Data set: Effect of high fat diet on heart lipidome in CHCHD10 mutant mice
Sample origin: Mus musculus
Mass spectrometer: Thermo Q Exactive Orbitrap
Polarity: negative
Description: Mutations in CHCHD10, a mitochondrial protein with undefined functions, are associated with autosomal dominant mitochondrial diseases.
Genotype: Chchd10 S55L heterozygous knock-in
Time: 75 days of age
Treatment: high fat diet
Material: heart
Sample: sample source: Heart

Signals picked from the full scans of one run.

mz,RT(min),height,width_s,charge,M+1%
605.2448,6.42,7.9e4,8,-,-
640.2251,6.42,5.2e4,7,-,-
295.2278,6.46,5.2e5,8,1,21
960.6052,6.46,1.5e5,7,1,50
608.3569,6.46,9.4e4,9,1,34
395.2473,6.46,6.7e4,8,-,-
938.6245,6.48,2.5e5,7,1,48
584.3580,6.48,1.6e5,8,1,29
1013.7308,6.48,1.0e5,7,1,75
611.2842,6.48,8.4e4,8,-,-
621.3126,6.50,5.9e5,9,1,20
401.0863,6.50,3.3e5,8,1,25
615.2955,6.50,3.1e5,9,1,24
393.2413,6.50,2.2e5,11,1,28
543.2964,6.50,2.0e5,9,1,24
489.2771,6.50,1.7e5,7,1,30
689.3005,6.50,1.5e5,9,1,33
638.3044,6.50,1.4e5,7,-,-
637.2868,6.50,1.2e5,8,-,-
1061.6510,6.50,1.1e5,6,1,60
586.2897,6.50,9.1e4,9,-,-
531.3468,6.50,9.0e4,8,-,-
582.3415,6.50,8.9e4,9,-,-
1078.6371,6.50,8.5e4,5,-,-
483.3252,6.50,8.4e4,9,-,-
1480.0080,6.50,7.8e4,5,-,-
549.3082,6.50,6.6e4,8,-,-
650.9497,6.50,6.1e4,10,-,-
1123.6183,6.50,6.1e4,7,-,-
653.2506,6.50,5.9e4,6,-,-
1091.6434,6.50,5.5e4,6,-,-
993.6652,6.52,5.7e5,7,1,57
447.0921,6.52,4.5e5,7,1,26
583.3150,6.52,4.4e5,9,1,26
605.2972,6.52,2.3e5,8,-,-
569.2972,6.52,2.3e5,8,-,-
1006.6865,6.52,2.1e5,8,1,47
552.3187,6.52,1.8e5,8,-,-
970.6769,6.52,1.7e5,5,-,-
329.0468,6.52,1.6e5,7,-,-
626.2658,6.52,1.5e5,6,1,30
631.2612,6.52,1.2e5,6,-,-
1054.6087,6.52,1.1e5,7,1,61
1009.6390,6.52,9.6e4,6,-,-
630.2623,6.52,9.0e4,9,-,-
1002.5951,6.52,8.7e4,6,-,-
682.2556,6.52,8.5e4,10,-,-
506.2883,6.52,7.3e4,7,-,-
705.2737,6.52,7.3e4,7,-,-
931.5793,6.52,7.1e4,9,-,-
1472.9620,6.52,6.8e4,5,-,-
655.2506,6.52,6.6e4,5,-,-
485.6162,6.52,6.6e4,6,-,-
633.2682,6.52,6.5e4,7,-,-
673.2843,6.52,6.4e4,7,-,-
548.3339,6.52,5.4e4,5,-,-
592.3619,6.54,6.1e5,8,1,34
563.2720,6.54,5.4e5,9,1,25
979.5768,6.54,2.0e5,7,1,62
608.2526,6.54,1.8e5,10,1,27
562.2546,6.54,1.5e5,13,-,-
585.2624,6.54,1.5e5,8,1,34
598.2525,6.54,1.3e5,12,-,-
1084.5961,6.54,1.1e5,3,-,-
1071.5984,6.54,1.0e5,6,-,-
574.3167,6.54,9.1e4,8,-,-
992.6584,6.54,8.2e4,6,-,-
288.2921,6.54,7.4e4,9,-,-
1000.6449,6.54,5.9e4,5,-,-
604.2387,6.54,5.4e4,5,-,-
692.3185,6.54,5.2e4,11,-,-
306.0766,6.54,4.9e4,7,-,-
957.5933,6.56,4.5e5,7,1,50
614.2687,6.56,3.2e5,12,1,27
576.2713,6.56,2.6e5,9,1,28
504.3095,6.56,1.5e5,8,1,43
619.2219,6.56,8.4e4,6,-,-
676.2388,6.56,7.8e4,9,-,-
578.2191,6.56,7.6e4,9,-,-
623.2169,6.56,6.6e4,9,-,-
536.2529,6.58,1.2e5,9,-,-
694.9941,6.58,1.2e5,90,-,-
660.3117,6.58,7.7e4,8,-,-
579.2456,6.58,6.6e4,7,-,-
231.9316,6.59,2.8e5,32,-,-
1107.6470,6.59,2.8e5,7,1,56
1085.6657,6.59,2.8e5,7,1,44
1078.6155,6.59,2.1e5,6,1,56
464.3145,6.59,2.0e5,8,1,40
1165.9885,6.59,1.9e5,142,-,-
594.3439,6.59,1.6e5,7,1,24
957.6345,6.59,9.9e4,7,1,55
1120.6671,6.59,8.1e4,5,-,-
1116.5763,6.59,7.8e4,9,-,-
390.8707,6.59,6.5e4,5,-,-
1199.6479,6.61,5.5e5,7,1,68
1100.6038,6.61,3.4e5,7,1,53
699.2436,6.61,1.9e5,8,-,-
1078.6618,6.61,1.1e5,5,-,-
1289.6156,6.61,9.2e4,5,-,-
697.3568,6.61,8.3e4,12,-,-
514.3067,6.61,7.6e4,8,-,-
645.3355,6.61,7.5e4,8,-,-
694.2433,6.61,7.1e4,9,1,66
630.2412,6.61,6.9e4,10,-,-
598.9344,6.61,6.4e4,7,-,-
663.2901,6.61,5.1e4,4,-,-
362.8754,6.61,4.9e4,11,-,-
735.2957,6.63,5.3e5,9,1,39
1221.6290,6.63,2.9e5,7,1,69
719.2797,6.63,2.8e5,8,1,30
592.3245,6.63,2.7e5,9,1,28
729.2789,6.63,2.3e5,9,1,43
803.2833,6.63,1.3e5,9,-,-
797.2663,6.63,1.1e5,9,-,-
248.9217,6.63,9.6e4,12,-,-
725.2666,6.63,9.5e4,6,-,-
701.2460,6.63,8.7e4,7,1,51
697.2891,6.63,7.2e4,9,-,-
568.3257,6.63,6.0e4,6,-,-
1237.5977,6.63,5.7e4,5,-,-
1094.6530,6.63,5.6e4,7,-,-
769.2342,6.63,5.4e4,7,-,-
684.2988,6.65,5.6e5,8,1,26
511.3044,6.65,2.0e5,8,1,22
657.2795,6.65,2.0e5,8,1,28
683.2820,6.65,1.9e5,15,-,-
698.2389,6.65,1.8e5,8,-,-
752.2849,6.65,1.1e5,9,1,57
751.2689,6.65,1.1e5,12,-,-
819.2559,6.65,1.0e5,7,-,-
695.4294,6.65,9.6e4,7,1,47
700.2721,6.65,9.1e4,7,-,-
787.2674,6.65,8.7e4,9,-,-
766.2263,6.65,8.4e4,8,-,-
767.2328,6.65,7.0e4,7,-,-
346.0561,6.65,5.8e4,47,-,-
758.4231,6.65,5.3e4,6,-,-
804.2555,6.65,5.2e4,6,-,-
395.2566,6.65,5.0e4,6,-,-
595.3193,6.67,1.1e5,9,1,31
249.9782,6.67,1.1e5,11,-,-
1124.6276,6.67,7.9e4,5,-,-
557.3627,6.67,6.7e4,5,-,-
688.2074,6.67,6.3e4,9,-,-
235.9262,6.67,5.4e4,49,-,-
609.2777,6.69,5.0e4,10,-,-
681.2972,6.71,1.6e5,8,1,35
459.2946,6.71,9.1e4,35,-,-
671.2675,6.71,8.5e4,9,1,50
550.3519,6.75,3.0e5,8,1,28
475.2463,6.75,8.6e4,7,1,17
521.2836,6.75,5.9e4,7,1,31
458.2561,6.75,5.6e4,7,-,-
526.3519,6.77,6.3e5,8,1,28
504.3101,6.77,2.7e5,10,1,30
548.3023,6.77,1.7e5,8,1,32
621.3355,6.79,2.8e5,12,-,-
622.3366,6.79,2.1e5,10,1,26
571.3373,6.79,7.3e4,8,1,29
690.3239,6.79,5.0e4,7,-,-
620.3588,6.85,1.7e5,10,1,33
593.3413,6.85,5.8e4,8,-,-
552.3677,6.89,3.2e5,8,1,26
577.2121,6.89,5.6e4,8,-,-
641.2199,6.89,5.0e4,11,1,35
521.2616,6.91,5.5e5,8,1,23
572.2589,6.91,4.1e5,10,1,27
873.5751,6.91,2.9e5,7,1,45
895.5572,6.91,2.4e5,7,1,45
534.2612,6.91,2.2e5,8,1,24
556.2433,6.91,2.0e5,8,1,21
579.2921,6.91,1.7e5,8,1,30
640.2467,6.91,1.7e5,8,1,21
566.2418,6.91,1.6e5,10,1,24
520.2452,6.91,1.5e5,8,-,-
588.2331,6.91,9.7e4,8,-,-
634.2294,6.91,9.6e4,8,1,33
536.2085,6.91,8.1e4,7,1,29
624.2299,6.91,7.9e4,8,-,-
537.2354,6.91,7.8e4,8,1,29
580.3621,6.91,7.2e4,8,1,31
656.2201,6.91,6.2e4,10,-,-
980.5341,6.91,5.3e4,7,1,41
708.2342,6.91,5.1e4,10,-,-
993.5335,6.91,5.1e4,6,-,-
694.4308,6.91,5.0e4,11,-,-
970.5778,6.91,5.0e4,6,1,58
702.2173,6.91,5.0e4,10,-,-
581.2045,6.91,4.9e4,8,-,-
494.2426,6.93,1.5e5,10,1,22
589.2504,6.93,1.3e5,10,1,28
562.2301,6.93,7.8e4,10,-,-
596.2828,6.93,7.1e4,8,1,20
657.2386,6.93,6.6e4,10,-,-
963.5440,6.93,5.2e4,7,1,55
606.2409,6.93,5.1e4,11,-,-
956.1206,6.93,5.0e4,7,-,-
283.2644,6.99,1.0e5,11,1,22
472.3649,6.99,6.1e4,8,1,36
